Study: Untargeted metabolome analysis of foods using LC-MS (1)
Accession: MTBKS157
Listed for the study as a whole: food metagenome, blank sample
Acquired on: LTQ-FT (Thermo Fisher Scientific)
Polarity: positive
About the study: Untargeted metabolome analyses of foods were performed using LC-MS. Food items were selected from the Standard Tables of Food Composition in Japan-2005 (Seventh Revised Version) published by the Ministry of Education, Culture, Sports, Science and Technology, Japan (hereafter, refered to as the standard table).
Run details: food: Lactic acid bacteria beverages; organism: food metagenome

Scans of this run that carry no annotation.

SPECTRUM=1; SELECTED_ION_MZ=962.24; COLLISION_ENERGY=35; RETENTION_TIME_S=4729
909.487:100
547.252:38
603.221:33
706.145:16
844.638:14
927.762:12
END

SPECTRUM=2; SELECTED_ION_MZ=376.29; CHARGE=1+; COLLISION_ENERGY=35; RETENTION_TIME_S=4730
341.235:100
358.861:72
305.127:18
348.978:12
180.124:7
326.866:7
295.163:7
347.057:5
235.020:5
257.286:5
174.974:5
191.062:5
206.063:4
146.885:4
299.367:4
211.056:3
192.960:3
264.805:3
END

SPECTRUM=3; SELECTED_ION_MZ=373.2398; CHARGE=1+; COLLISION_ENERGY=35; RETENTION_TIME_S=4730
355.190:100
279.285:52
358.127:49
357.201:19
339.293:16
340.381:13
281.130:13
336.912:11
337.700:10
274.341:9
283.237:8
359.120:8
243.277:7
343.311:7
363.985:7
161.108:7
229.040:6
215.134:5
END

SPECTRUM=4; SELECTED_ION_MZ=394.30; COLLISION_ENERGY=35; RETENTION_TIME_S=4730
376.292:100
377.258:100
359.251:66
339.122:47
344.968:43
352.974:36
385.955:32
207.046:30
199.144:29
251.093:14
233.144:14
375.237:13
297.081:10
298.057:10
282.192:5
END

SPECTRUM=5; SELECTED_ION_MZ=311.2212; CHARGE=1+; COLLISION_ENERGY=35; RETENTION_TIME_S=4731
293.165:100
275.247:19
253.298:6
251.300:5
195.078:4
225.057:4
211.056:3
143.124:3
265.115:3
140.975:3
197.196:3
269.024:3
169.074:2
163.001:2
END

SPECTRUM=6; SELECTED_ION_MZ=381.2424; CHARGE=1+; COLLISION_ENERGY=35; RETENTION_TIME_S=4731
363.387:100
196.811:10
337.156:6
340.082:5
364.390:4
236.821:3
263.943:3
209.048:3
174.032:2
END

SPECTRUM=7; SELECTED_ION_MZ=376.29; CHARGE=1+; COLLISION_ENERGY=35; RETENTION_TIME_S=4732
359.184:100
341.418:98
358.411:64
209.056:46
327.289:29
313.195:29
367.215:24
212.999:16
199.045:14
357.293:11
340.777:10
122.944:9
240.813:9
256.049:8
267.275:7
320.361:7
271.199:5
204.967:4
END

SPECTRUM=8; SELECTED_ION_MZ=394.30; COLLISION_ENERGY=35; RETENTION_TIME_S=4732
376.416:100
341.308:51
295.066:21
171.219:20
377.289:20
221.036:19
149.182:17
364.174:17
127.000:15
209.104:14
282.176:14
328.230:10
348.229:10
271.312:9
299.062:8
241.166:6
END

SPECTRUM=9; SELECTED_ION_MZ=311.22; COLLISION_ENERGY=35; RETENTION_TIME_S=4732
293.158:100
275.153:20
253.218:5
197.075:4
168.945:3
211.139:3
180.939:3
165.062:3
267.145:2
192.933:2
END

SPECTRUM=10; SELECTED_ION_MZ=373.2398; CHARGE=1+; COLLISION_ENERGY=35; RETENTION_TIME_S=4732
355.225:100
279.230:22
343.192:17
339.043:15
358.209:14
312.266:13
327.287:10
357.381:10
359.241:10
340.221:10
337.227:9
341.350:8
311.363:8
215.083:7
133.104:7
213.160:6
201.178:6
265.261:5
END

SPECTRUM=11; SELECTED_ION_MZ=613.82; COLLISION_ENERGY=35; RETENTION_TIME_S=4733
596.346:100
595.380:33
604.507:25
497.475:15
493.272:14
492.159:11
558.822:10
464.317:10
356.784:10
553.238:9
382.202:9
483.468:8
401.002:8
219.173:8
353.400:8
348.905:7
554.471:7
532.397:7
END

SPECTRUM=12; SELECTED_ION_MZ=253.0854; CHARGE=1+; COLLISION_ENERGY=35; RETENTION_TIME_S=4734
235.131:100
151.089:77
225.066:32
216.939:23
211.018:19
238.194:15
129.013:8
197.099:8
175.065:8
121.024:8
198.958:7
134.979:7
206.980:7
155.051:7
193.243:6
152.982:6
147.132:6
161.106:6
END

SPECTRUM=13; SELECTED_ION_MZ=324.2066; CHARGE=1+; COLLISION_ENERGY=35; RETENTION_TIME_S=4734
268.154:100
212.156:3
END

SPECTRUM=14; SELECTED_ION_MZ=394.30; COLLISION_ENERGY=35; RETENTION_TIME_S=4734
313.089:100
376.402:70
377.168:66
338.402:55
359.432:44
341.419:41
273.201:41
308.295:35
380.277:34
327.291:33
362.805:26
270.984:25
352.266:24
366.188:20
264.083:19
232.247:18
323.383:17
182.058:17
END

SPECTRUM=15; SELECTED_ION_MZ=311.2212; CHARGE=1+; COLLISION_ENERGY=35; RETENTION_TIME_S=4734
293.161:100
275.276:28
251.098:8
253.150:7
163.084:3
154.897:3
283.128:3
249.140:3
207.244:3
265.200:3
234.816:3
181.204:2
END

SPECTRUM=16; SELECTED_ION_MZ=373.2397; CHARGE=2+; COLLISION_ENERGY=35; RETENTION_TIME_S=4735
355.158:100
340.197:48
281.468:24
156.950:24
279.281:19
342.846:17
337.474:16
339.125:13
283.435:13
247.373:12
224.967:12
358.415:11
314.220:11
311.476:7
265.372:6
356.479:5
332.719:5
357.125:5
END

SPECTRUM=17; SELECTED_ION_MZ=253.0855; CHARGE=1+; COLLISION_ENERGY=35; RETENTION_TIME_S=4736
235.195:100
151.037:54
225.124:37
207.143:27
238.086:27
129.080:24
211.084:21
217.010:18
152.025:18
157.190:15
197.153:14
161.107:11
191.102:11
223.104:11
141.089:10
111.112:10
179.058:10
175.091:10
END

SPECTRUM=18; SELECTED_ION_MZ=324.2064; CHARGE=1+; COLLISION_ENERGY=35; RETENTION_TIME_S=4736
268.209:100
212.195:2
END

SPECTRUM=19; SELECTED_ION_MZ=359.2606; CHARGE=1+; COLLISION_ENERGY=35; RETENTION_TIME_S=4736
342.304:100
341.315:24
329.009:23
325.007:20
252.169:20
211.038:18
343.126:15
312.363:13
311.173:13
235.248:11
253.081:10
225.044:10
165.078:10
191.063:10
265.319:9
146.997:8
205.217:8
292.985:7
END

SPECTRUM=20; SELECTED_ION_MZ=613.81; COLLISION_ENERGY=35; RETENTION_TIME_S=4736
596.392:100
595.130:88
450.422:54
399.015:48
509.247:34
568.513:34
411.045:32
553.007:23
326.365:19
453.778:15
597.293:14
513.328:13
421.987:13
578.644:11
353.291:11
433.168:11
492.399:11
555.285:9
END

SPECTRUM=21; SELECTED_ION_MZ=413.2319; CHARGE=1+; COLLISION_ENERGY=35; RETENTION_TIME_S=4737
395.129:100
268.915:31
396.211:22
319.144:19
301.169:18
385.437:18
367.379:18
390.176:17
262.250:16
341.257:14
226.857:14
381.216:13
359.212:12
307.373:12
256.851:11
265.097:10
254.117:9
339.994:8
END

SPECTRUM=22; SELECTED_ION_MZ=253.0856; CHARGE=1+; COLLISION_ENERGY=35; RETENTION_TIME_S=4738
235.204:100
151.085:45
225.133:17
238.183:16
232.150:9
217.247:7
240.875:7
141.055:6
193.142:6
178.991:5
177.134:5
193.901:4
191.978:4
126.868:4
120.944:4
195.046:4
183.135:4
163.043:3
END

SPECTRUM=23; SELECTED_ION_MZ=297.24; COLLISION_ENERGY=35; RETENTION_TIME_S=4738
279.233:100
261.070:9
243.129:8
197.034:4
239.205:4
225.136:3
287.772:3
211.053:3
125.014:2
END

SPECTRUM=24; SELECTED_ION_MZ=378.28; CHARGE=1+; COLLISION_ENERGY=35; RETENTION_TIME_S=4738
360.419:100
361.233:35
343.106:16
359.657:15
144.826:12
347.194:11
290.306:10
350.188:10
288.854:10
151.009:10
191.195:9
355.210:8
114.898:8
193.246:7
167.143:7
326.926:7
179.125:6
278.153:6
END

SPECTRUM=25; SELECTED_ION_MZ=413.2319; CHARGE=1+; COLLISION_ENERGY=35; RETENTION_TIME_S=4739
395.179:100
319.346:27
325.107:21
243.016:19
240.909:18
265.128:14
283.110:9
367.160:8
257.129:7
301.272:6
255.307:5
326.083:5
199.212:5
353.153:5
280.007:5
351.362:5
303.140:4
207.119:4
END

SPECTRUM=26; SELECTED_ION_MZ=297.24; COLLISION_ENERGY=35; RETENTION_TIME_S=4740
279.176:100
261.028:13
243.093:11
288.176:6
237.296:5
239.251:4
197.104:4
225.072:3
251.103:2
END

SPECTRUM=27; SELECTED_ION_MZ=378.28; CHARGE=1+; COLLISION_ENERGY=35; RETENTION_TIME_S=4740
360.181:100
361.031:57
369.357:22
181.122:19
149.067:16
151.092:15
329.305:15
145.044:15
112.922:13
157.115:13
241.029:13
222.999:11
343.418:10
153.011:10
190.964:10
283.255:9
289.124:9
183.031:8
END

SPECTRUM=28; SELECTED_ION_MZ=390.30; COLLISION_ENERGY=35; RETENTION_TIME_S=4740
341.280:100
359.118:17
355.167:4
372.229:4
373.194:4
354.340:3
END

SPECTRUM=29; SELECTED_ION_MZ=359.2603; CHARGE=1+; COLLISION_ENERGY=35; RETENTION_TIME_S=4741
342.289:100
275.252:29
343.225:25
311.328:23
325.153:20
341.413:19
192.946:13
172.967:13
332.395:11
217.154:11
235.283:9
197.221:9
265.251:8
293.219:8
289.107:7
351.066:7
163.029:6
149.135:6
END

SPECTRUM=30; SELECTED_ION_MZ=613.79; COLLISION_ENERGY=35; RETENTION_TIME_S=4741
596.264:100
595.409:77
567.512:35
443.113:29
365.381:23
557.602:22
521.737:21
372.421:21
577.299:18
433.018:18
559.491:17
524.815:17
535.262:15
553.720:12
520.462:12
352.389:10
281.346:10
314.091:10
END

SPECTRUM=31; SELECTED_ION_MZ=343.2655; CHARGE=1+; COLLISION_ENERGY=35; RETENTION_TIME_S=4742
325.301:100
307.258:3
END

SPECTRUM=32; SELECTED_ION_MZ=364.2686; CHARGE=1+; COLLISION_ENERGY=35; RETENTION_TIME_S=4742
346.102:100
347.163:71
305.039:40
179.194:18
136.991:12
237.095:11
320.115:10
350.303:9
329.073:8
279.120:8
328.176:7
232.162:7
355.398:7
185.067:6
243.973:6
245.305:6
260.166:6
177.200:5
END

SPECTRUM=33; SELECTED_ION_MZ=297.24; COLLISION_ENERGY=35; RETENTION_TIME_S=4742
279.257:100
243.084:13
261.126:8
239.171:6
197.083:6
237.255:2
END

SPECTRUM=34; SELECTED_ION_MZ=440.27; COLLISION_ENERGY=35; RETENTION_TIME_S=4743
422.351:100
421.360:46
404.896:43
386.426:40
395.234:35
356.195:34
325.062:23
423.154:23
291.046:23
410.689:20
341.392:17
397.311:16
399.291:15
183.203:15
190.970:14
281.300:14
177.051:12
377.457:12
END

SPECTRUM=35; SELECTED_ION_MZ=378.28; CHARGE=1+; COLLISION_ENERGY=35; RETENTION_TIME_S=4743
359.983:100
361.060:41
148.927:23
276.894:23
145.120:18
343.292:17
288.771:16
146.846:14
141.102:14
248.236:11
137.106:11
205.221:11
213.046:9
346.243:9
304.157:9
191.176:8
329.036:8
287.171:8
END

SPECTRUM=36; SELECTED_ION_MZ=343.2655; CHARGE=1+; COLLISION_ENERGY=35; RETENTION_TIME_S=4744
325.245:100
307.344:3
END

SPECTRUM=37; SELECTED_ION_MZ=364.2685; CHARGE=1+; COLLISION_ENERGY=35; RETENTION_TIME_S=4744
346.081:100
347.208:26
305.202:23
328.395:21
203.031:20
277.210:18
332.938:17
237.172:17
159.885:13
300.837:13
320.081:11
194.984:11
149.123:11
235.210:10
116.921:10
319.302:10
349.369:9
283.300:9
END

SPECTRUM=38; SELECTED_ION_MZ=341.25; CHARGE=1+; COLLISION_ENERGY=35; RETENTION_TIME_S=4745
323.224:100
305.303:5
247.307:3
135.071:2
END

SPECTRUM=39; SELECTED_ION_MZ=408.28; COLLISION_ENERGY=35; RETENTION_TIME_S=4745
390.326:100
341.232:52
391.310:45
323.377:35
373.285:33
355.307:28
359.266:22
336.192:15
372.653:14
253.122:13
286.922:11
265.277:10
173.122:10
257.284:10
337.319:9
363.353:8
164.946:7
377.236:7
END

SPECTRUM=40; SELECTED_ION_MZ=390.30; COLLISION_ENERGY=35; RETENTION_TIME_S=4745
341.326:100
358.976:19
355.048:6
323.199:3
371.802:3
373.211:2
END

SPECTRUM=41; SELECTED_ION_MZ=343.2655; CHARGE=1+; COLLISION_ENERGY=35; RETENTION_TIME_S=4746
325.317:100
307.317:2
END

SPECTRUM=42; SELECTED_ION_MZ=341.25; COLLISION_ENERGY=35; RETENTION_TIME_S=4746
323.346:100
305.235:4
135.031:3
247.216:3
217.208:2
230.986:2
295.139:2
END

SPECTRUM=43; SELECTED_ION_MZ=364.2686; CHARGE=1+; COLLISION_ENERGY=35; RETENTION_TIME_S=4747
346.038:100
347.082:85
243.069:22
251.136:20
329.030:20
107.010:19
221.267:18
141.085:17
316.260:17
153.956:17
177.002:16
274.294:14
210.977:14
134.962:13
185.133:12
122.844:10
280.101:10
304.352:10
END

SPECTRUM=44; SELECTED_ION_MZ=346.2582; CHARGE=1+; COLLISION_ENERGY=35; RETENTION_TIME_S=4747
328.309:100
329.260:40
293.341:39
190.950:33
279.219:31
297.114:28
275.340:27
327.317:23
310.217:21
108.924:20
235.131:20
315.074:13
197.194:11
165.071:10
310.952:10
211.101:9
140.986:7
180.805:7
END

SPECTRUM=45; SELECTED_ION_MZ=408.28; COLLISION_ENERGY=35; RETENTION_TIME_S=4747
341.416:100
139.130:57
389.795:54
337.215:51
372.380:47
373.376:36
323.399:34
359.062:31
299.317:27
227.121:27
201.087:26
339.130:21
264.990:19
331.828:19
366.666:19
202.907:17
255.254:17
228.941:16
END

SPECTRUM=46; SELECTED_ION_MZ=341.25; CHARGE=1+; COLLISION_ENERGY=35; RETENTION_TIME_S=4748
323.278:100
108.923:2
135.051:2
END

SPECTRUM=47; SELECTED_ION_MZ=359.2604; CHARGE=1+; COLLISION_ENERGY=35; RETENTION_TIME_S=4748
341.249:100
251.168:19
265.247:9
323.162:9
247.095:8
268.930:5
315.264:5
309.287:4
148.936:3
230.998:2
327.850:2
END

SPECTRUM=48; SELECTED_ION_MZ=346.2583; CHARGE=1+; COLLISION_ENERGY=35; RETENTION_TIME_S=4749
328.275:100
135.156:36
329.226:35
311.240:31
253.061:28
275.342:25
241.204:22
310.335:19
269.250:17
267.014:16
235.123:15
149.165:15
191.220:14
304.994:14
202.046:12
167.043:9
180.962:8
315.099:8
END

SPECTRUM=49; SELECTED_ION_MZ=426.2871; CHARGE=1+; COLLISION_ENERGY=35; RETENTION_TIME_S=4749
408.387:100
409.459:18
323.378:15
238.900:14
359.096:14
336.095:10
180.846:8
137.107:8
391.463:6
348.276:6
381.039:6
214.972:5
362.117:5
169.146:4
379.360:4
234.996:4
385.115:3
210.156:3
END

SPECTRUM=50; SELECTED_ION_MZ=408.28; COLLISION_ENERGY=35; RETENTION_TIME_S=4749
391.167:100
323.368:91
390.437:84
373.407:78
341.421:40
355.352:39
199.172:35
350.408:19
348.161:17
393.449:12
227.141:10
363.353:10
265.306:8
235.253:8
271.206:8
302.325:7
231.127:7
153.013:7
END

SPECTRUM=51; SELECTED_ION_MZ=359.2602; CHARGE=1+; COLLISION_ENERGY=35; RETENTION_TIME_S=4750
341.239:100
251.219:21
265.309:8
348.758:4
310.104:4
271.320:2
269.123:2
323.297:2
315.155:2
135.005:2
END

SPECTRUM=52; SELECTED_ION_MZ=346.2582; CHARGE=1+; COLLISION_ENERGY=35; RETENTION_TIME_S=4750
328.285:100
190.983:59
297.167:31
275.291:24
211.092:18
315.061:18
293.124:17
334.277:17
327.226:12
253.176:11
329.336:10
223.149:10
279.306:9
226.999:9
235.073:8
311.324:7
233.140:7
137.133:7
END

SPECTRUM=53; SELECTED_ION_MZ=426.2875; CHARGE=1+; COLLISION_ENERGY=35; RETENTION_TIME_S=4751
402.716:100
263.142:91
407.676:69
390.906:59
408.354:58
365.337:55
409.442:38
274.121:33
385.101:25
350.081:25
399.151:22
279.136:20
245.003:14
END

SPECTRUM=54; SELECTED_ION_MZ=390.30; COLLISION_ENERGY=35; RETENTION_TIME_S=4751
341.341:100
359.167:15
323.025:5
355.222:4
356.366:4
372.658:3
231.149:2
340.721:2
353.299:2
END

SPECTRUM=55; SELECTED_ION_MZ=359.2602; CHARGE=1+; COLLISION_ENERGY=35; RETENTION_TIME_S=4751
342.348:100
341.708:67
275.287:55
311.178:40
343.057:30
251.266:27
293.168:26
235.230:18
329.130:18
324.978:18
209.153:17
253.205:14
252.210:13
136.967:13
192.846:13
257.279:13
165.205:10
227.197:9
END

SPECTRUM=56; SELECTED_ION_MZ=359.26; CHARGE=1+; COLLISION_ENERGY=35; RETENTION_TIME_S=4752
341.357:100
251.154:14
310.104:12
339.416:4
323.164:3
END

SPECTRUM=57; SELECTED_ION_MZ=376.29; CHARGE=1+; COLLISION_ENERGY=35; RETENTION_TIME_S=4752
341.295:100
359.240:44
327.258:34
357.669:33
345.067:21
316.181:14
335.119:13
217.104:8
347.910:8
330.060:7
191.135:7
256.868:7
285.768:7
329.168:6
291.168:6
174.862:6
243.269:5
306.946:5
END

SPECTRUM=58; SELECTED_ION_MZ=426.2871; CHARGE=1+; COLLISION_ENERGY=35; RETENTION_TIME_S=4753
408.246:100
409.355:53
223.184:35
357.015:28
297.228:23
385.265:17
298.197:13
328.034:12
181.924:12
253.113:11
353.291:10
324.345:9
368.212:8
137.086:8
366.185:6
136.056:6
154.054:6
287.753:6
END

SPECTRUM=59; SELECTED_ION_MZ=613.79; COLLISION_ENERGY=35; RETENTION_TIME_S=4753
596.369:100
595.067:20
389.997:15
567.603:10
581.381:9
591.471:9
576.595:9
432.955:9
387.217:8
538.186:8
467.279:7
483.481:7
515.029:7
549.126:7
530.291:6
364.383:5
535.173:5
362.151:5
END

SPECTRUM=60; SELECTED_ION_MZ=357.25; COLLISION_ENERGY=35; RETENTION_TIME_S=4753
339.182:100
279.118:17
321.272:11
280.170:4
315.243:4
315.983:3
229.275:2
241.831:2
325.388:2
297.143:2
264.241:2
266.914:2
END
